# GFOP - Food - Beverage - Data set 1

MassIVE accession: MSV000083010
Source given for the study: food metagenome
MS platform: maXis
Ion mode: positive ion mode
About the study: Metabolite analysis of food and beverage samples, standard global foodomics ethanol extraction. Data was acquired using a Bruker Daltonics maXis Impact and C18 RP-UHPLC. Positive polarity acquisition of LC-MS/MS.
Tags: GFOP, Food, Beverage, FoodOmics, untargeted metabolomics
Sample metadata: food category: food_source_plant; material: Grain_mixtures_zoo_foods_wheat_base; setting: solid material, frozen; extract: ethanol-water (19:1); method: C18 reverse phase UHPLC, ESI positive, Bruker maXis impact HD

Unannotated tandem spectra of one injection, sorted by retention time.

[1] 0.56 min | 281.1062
x = [123.080,281.107,136.066,137.080,165.072,122.071,176.068,235.147]
height = [1.000,0.206,0.121,0.066,0.065,0.056,0.055,0.055]

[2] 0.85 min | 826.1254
x = [622.029,188.071,623.032,205.097]
height = [1.000,0.241,0.176,0.138]

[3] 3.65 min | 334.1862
x = [136.062,334.189,137.065,149.056,162.073,316.180,105.036]
height = [1.000,0.149,0.122,0.077,0.061,0.047,0.047]

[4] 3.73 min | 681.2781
x = [319.129,301.118,320.132,302.122,337.140,259.108,313.117,345.145,204.064,338.142,140.072,206.081]
height = [1.000,0.744,0.212,0.136,0.124,0.123,0.095,0.091,0.084,0.056,0.053,0.044]

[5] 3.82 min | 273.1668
x = [271.060,153.018,215.070,243.065,273.166,137.028,253.045,141.070,149.017,169.066]
height = [1.000,0.262,0.182,0.131,0.112,0.052,0.051,0.048,0.048,0.043]

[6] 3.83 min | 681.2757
x = [319.129,301.118,337.142,302.121,320.135,331.081,259.107,338.140,204.067,271.063,622.030,206.081]
height = [1.000,0.681,0.185,0.158,0.154,0.107,0.070,0.062,0.055,0.048,0.045,0.042]

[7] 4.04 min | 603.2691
x = [415.164,263.080,245.070,416.168,413.169,227.058,264.084,273.095,281.091,417.165,246.072]
height = [1.000,0.756,0.380,0.231,0.119,0.095,0.093,0.058,0.050,0.045,0.044]

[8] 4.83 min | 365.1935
x = [365.194,349.243]
height = [1.000,0.042]

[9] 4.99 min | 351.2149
x = [351.215,349.196,335.272,270.104]
height = [1.000,0.122,0.100,0.046]

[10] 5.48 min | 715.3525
x = [715.350,351.210,385.174,349.201,383.208,353.228,387.178,271.062,385.215,383.146,407.200,713.335,352.217,713.435]
height = [1.000,0.135,0.123,0.115,0.101,0.087,0.056,0.051,0.050,0.047,0.045,0.045,0.041,0.040]

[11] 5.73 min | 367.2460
x = [367.243,196.139,313.128,91.054,195.099,95.088,121.102]
height = [1.000,0.108,0.076,0.069,0.060,0.056,0.056]

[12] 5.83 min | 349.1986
x = [349.199,347.191]
height = [1.000,0.085]

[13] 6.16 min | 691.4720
x = [381.261,333.205,335.219,382.265,337.235,379.245,336.224,334.207,331.186,381.190,379.212,383.270]
height = [1.000,0.418,0.331,0.237,0.082,0.080,0.078,0.068,0.052,0.050,0.047,0.043]

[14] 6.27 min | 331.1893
x = [331.188,149.133,133.101,93.071,95.087,105.070,81.070,163.118,91.055,161.134]
height = [1.000,0.148,0.139,0.121,0.102,0.087,0.078,0.069,0.059,0.055]

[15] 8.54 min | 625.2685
x = [622.029,623.033,540.006,558.017,477.988]
height = [1.000,0.233,0.132,0.052,0.050]

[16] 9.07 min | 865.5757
x = [605.551,606.555,305.982,607.553,603.537,267.269,341.304,265.253]
height = [1.000,0.453,0.103,0.090,0.054,0.052,0.049,0.046]

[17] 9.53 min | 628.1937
x = [355.069,299.063,223.064,225.042,359.029,285.011,356.072,357.071,371.103,224.064,360.031,73.047,301.057,300.065]
height = [1.000,0.590,0.545,0.358,0.354,0.313,0.293,0.206,0.171,0.140,0.137,0.121,0.111,0.109]

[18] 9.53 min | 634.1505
x = [634.154,300.066,358.072,356.075,357.070,301.056,302.064]
height = [1.000,0.203,0.169,0.167,0.130,0.099,0.097]

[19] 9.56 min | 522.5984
x = [522.599,184.070]
height = [1.000,0.088]

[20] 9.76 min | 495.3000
x = [495.300,184.077]
height = [1.000,0.011]

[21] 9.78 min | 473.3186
x = [361.192,305.130,249.067,362.197,417.256,418.258,306.134,250.072]
height = [1.000,0.587,0.263,0.210,0.188,0.094,0.089,0.056]

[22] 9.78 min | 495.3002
x = [495.299,270.315]
height = [1.000,0.025]

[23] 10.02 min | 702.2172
x = [355.070,299.062,359.030,223.064,285.008,371.101,356.071,429.089,357.067,281.051,360.027,225.048,149.047,300.065]
height = [1.000,0.533,0.473,0.383,0.295,0.295,0.267,0.198,0.192,0.144,0.129,0.124,0.120,0.119]

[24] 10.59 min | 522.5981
x = [522.597,184.073,520.582,190.903,270.313]
height = [1.000,0.104,0.074,0.061,0.032]

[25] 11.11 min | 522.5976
x = [522.596,520.585,270.312,184.077,190.903]
height = [1.000,0.053,0.035,0.029,0.027]

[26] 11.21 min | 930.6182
x = [930.618,591.376,928.631,533.330,87.044,928.142,765.503,649.411,707.444,708.463,229.141,650.433]
height = [1.000,0.054,0.042,0.041,0.035,0.031,0.030,0.029,0.029,0.024,0.022,0.022]

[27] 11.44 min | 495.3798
x = [495.381,493.226]
height = [1.000,0.074]

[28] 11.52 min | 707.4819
x = [639.496,640.499,641.503,705.798,325.211,705.453]
height = [1.000,0.516,0.119,0.057,0.046,0.042]

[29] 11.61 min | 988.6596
x = [988.658,649.415,986.693,986.182,475.285]
height = [1.000,0.051,0.046,0.043,0.036]

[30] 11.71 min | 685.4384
x = [685.436]
height = [1.000]

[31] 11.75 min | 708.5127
x = [607.391,663.453,551.328,495.266,608.395,664.460,552.332,496.270,665.459,609.405,439.199,497.276,553.340,705.469]
height = [1.000,0.929,0.839,0.725,0.541,0.446,0.373,0.198,0.127,0.108,0.078,0.073,0.070,0.060]

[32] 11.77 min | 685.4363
x = [685.436]
height = [1.000]

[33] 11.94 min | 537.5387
x = [282.280,299.306,283.282,281.297,537.534,300.308]
height = [1.000,0.255,0.254,0.132,0.043,0.041]

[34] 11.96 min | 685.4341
x = [685.436,615.496,616.501,617.501,90.978]
height = [1.000,0.630,0.241,0.084,0.033]

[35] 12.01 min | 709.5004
x = [641.511,642.514,706.135,705.803,706.464,643.514,607.387,706.800,495.266]
height = [1.000,0.500,0.389,0.242,0.157,0.097,0.061,0.046,0.045]

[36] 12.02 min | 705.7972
x = [705.799,641.513,642.512,394.242,423.270,690.469,641.451,551.330,690.128,607.391,663.448,690.794,495.267]
height = [1.000,0.937,0.301,0.074,0.067,0.065,0.065,0.064,0.059,0.055,0.054,0.050,0.045]

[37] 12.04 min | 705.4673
x = [705.466,641.516,642.514,690.129,551.323,533.331,607.393,690.791,495.273,481.305,452.288,423.266,568.366,663.448]
height = [1.000,0.498,0.168,0.113,0.077,0.074,0.070,0.058,0.056,0.052,0.045,0.043,0.042,0.042]

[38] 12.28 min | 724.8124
x = [724.814,685.438,686.441,709.819,481.806,710.146,539.347,481.311,687.418,417.245,551.324]
height = [1.000,0.732,0.327,0.165,0.088,0.082,0.068,0.060,0.057,0.055,0.052]

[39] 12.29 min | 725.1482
x = [725.147,685.438,686.436,709.813,687.440,710.153,709.468,423.268,452.286]
height = [1.000,0.746,0.302,0.091,0.085,0.084,0.065,0.061,0.053]
